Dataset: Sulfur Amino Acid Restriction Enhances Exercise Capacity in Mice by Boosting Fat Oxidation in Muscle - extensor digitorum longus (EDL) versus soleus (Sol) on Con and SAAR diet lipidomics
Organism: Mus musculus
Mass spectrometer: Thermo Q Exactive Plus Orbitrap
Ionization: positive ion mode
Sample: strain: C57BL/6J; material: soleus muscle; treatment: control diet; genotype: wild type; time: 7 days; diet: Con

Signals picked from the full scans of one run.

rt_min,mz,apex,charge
14.16,454.107,3.6e6,1
14.21,734.569,2.7e8,1
14.21,756.550,5.9e6,1
14.21,744.596,3.2e6,1
14.21,536.164,2.9e6,1
14.25,790.541,1.1e8,1
14.25,535.435,1.0e7,1
14.25,858.599,4.5e6,1
14.28,790.569,1.0e8,1
14.28,820.583,3.3e7,1
14.30,766.536,1.9e7,1
14.30,742.537,1.8e7,1
14.30,772.583,8.9e6,1
14.32,766.571,1.4e7,1
14.32,742.573,1.2e7,1
14.32,796.582,4.8e6,1
14.35,792.586,3.3e7,1
14.39,733.621,5.5e6,1
14.42,760.585,6.6e8,1
14.42,782.565,1.5e7,1
14.42,744.591,3.7e6,1
14.49,728.603,7.3e6,1
14.49,816.588,6.6e6,1
14.49,768.587,4.5e6,1
14.51,778.536,1.0e7,1
14.53,748.527,1.3e8,1
14.53,818.604,5.8e6,1
14.53,519.440,4.7e6,1
14.53,745.622,3.2e6,1
14.56,418.367,4.3e7,1
14.56,770.507,3.0e6,1
14.58,660.307,9.1e7,1
14.58,701.618,3.4e7,1
14.58,677.333,3.0e7,1
14.58,682.289,1.9e7,1
14.58,685.623,1.5e7,1
14.58,794.604,1.1e7,1
14.58,700.526,8.3e6,1
14.58,391.283,6.7e6,1
14.58,681.649,5.8e6,1
14.58,338.341,5.1e6,1
14.58,720.364,4.1e6,1
14.60,724.526,2.5e7,1
14.60,748.582,3.2e6,1
14.62,718.537,1.6e7,1
14.62,856.579,1.4e7,1
14.67,834.601,1.1e9,1
14.69,718.573,3.5e6,1
14.72,774.542,1.8e7,1
14.74,786.600,2.8e8,1
14.76,810.599,1.5e8,1
14.79,750.542,1.8e7,1
14.79,720.589,4.1e6,1
14.81,726.542,1.0e7,1
14.83,860.614,7.3e6,1
14.86,774.600,1.0e7,1
14.88,744.588,4.6e6,1
14.92,792.553,4.1e8,1
14.92,837.616,5.6e7,1
14.95,746.604,2.9e7,1
14.95,463.331,1.6e7,1
14.95,610.183,4.2e6,1
14.95,607.390,3.9e6,1
14.95,651.533,2.9e6,1
14.97,759.636,4.6e7,1
14.97,744.553,2.5e7,1
14.99,768.552,5.3e7,1
14.99,814.533,3.4e6,-
15.02,669.333,1.4e7,1
15.04,812.614,6.9e7,1
15.04,770.604,7.7e6,1
15.04,818.568,3.3e6,1
15.06,762.600,6.6e7,1
15.06,772.628,9.7e6,1
15.09,537.534,6.1e6,1
15.11,848.614,3.2e7,1
15.11,582.508,1.5e7,1
15.11,818.604,1.1e7,1
15.11,960.748,5.4e6,1
15.11,774.316,3.9e6,1
15.13,702.542,4.7e7,1
15.13,795.571,8.1e6,1
15.13,800.614,7.4e6,1
15.13,632.524,5.3e6,1
15.16,785.653,1.0e7,1
15.16,824.615,3.3e6,1
15.18,563.466,1.4e7,1
15.18,820.620,8.0e6,1
15.25,788.616,2.8e8,1
15.25,761.652,5.8e6,1
15.25,770.569,4.2e6,1
15.27,728.558,1.2e8,1
15.27,750.540,3.0e6,1
15.29,811.667,5.5e7,1
15.29,806.567,1.0e7,1
15.29,756.634,7.9e6,1
15.36,776.558,6.3e7,1
15.36,608.524,5.4e7,1
15.36,838.630,2.7e7,1
15.36,794.567,2.1e7,1
